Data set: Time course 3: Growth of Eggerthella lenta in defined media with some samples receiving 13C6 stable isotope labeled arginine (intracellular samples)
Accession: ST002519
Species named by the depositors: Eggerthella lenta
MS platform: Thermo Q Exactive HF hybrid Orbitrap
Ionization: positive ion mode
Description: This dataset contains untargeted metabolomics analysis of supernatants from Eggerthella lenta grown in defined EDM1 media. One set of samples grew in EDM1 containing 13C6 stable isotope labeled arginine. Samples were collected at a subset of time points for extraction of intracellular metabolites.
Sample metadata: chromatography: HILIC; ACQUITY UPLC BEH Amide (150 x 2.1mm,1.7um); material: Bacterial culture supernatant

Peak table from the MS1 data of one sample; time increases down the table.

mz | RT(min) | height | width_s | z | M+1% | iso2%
171.113 | 3.97 | 2.7e4 | 14 | - | - | -
449.814 | 3.98 | 4.3e4 | 31 | - | - | -
211.200 | 3.98 | 3.8e4 | 12 | - | - | -
147.978 | 3.98 | 3.7e4 | 22 | - | - | -
119.082 | 3.98 | 2.7e4 | 23 | - | - | -
197.168 | 3.99 | 1.2e5 | 13 | - | - | -
198.197 | 3.99 | 8.4e4 | 3 | - | - | -
214.126 | 3.99 | 6.5e4 | 9 | - | - | -
536.166 | 3.99 | 3.8e4 | 20 | - | - | -
90.507 | 3.99 | 3.6e4 | 6 | - | - | -
337.121 | 3.99 | 2.7e4 | 9 | - | - | -
145.989 | 3.99 | 2.6e4 | 4 | - | - | -
214.071 | 4.02 | 2.9e5 | 16 | - | - | -
114.935 | 4.02 | 2.7e4 | 5 | - | - | -
198.177 | 4.03 | 2.7e5 | 16 | - | - | -
141.954 | 4.03 | 1.6e5 | 3 | - | - | -
182.978 | 4.03 | 1.5e5 | 20 | - | - | -
196.152 | 4.03 | 7.6e4 | 18 | - | - | -
190.144 | 4.03 | 6.3e4 | 8 | - | - | -
184.134 | 4.03 | 4.5e4 | 18 | - | - | -
126.128 | 4.03 | 3.3e4 | 12 | - | - | -
196.161 | 4.04 | 2.3e5 | 24 | - | - | -
99.969 | 4.04 | 5.0e4 | 7 | - | - | -
179.064 | 4.04 | 4.5e4 | 21 | - | - | -
200.074 | 4.05 | 4.3e4 | 15 | - | - | -
437.797 | 4.05 | 3.4e4 | 14 | - | - | -
182.942 | 4.05 | 3.3e4 | 4 | - | - | -
214.034 | 4.06 | 3.2e5 | 3 | - | - | -
214.129 | 4.06 | 8.6e4 | 4 | - | - | -
214.047 | 4.06 | 8.1e4 | 8 | - | - | -
343.212 | 4.06 | 5.2e4 | 18 | - | - | -
77.999 | 4.06 | 4.7e4 | 13 | - | - | -
371.316 | 4.06 | 4.6e4 | 25 | - | - | -
206.067 | 4.06 | 4.0e4 | 12 | - | - | -
244.867 | 4.06 | 4.0e4 | 5 | - | - | -
228.008 | 4.07 | 4.3e4 | 5 | - | - | -
109.023 | 4.07 | 2.7e4 | 9 | - | - | -
111.055 | 4.09 | 4.3e4 | 17 | - | - | -
183.962 | 4.09 | 3.6e4 | 6 | - | - | -
482.405 | 4.09 | 3.5e4 | 7 | - | - | -
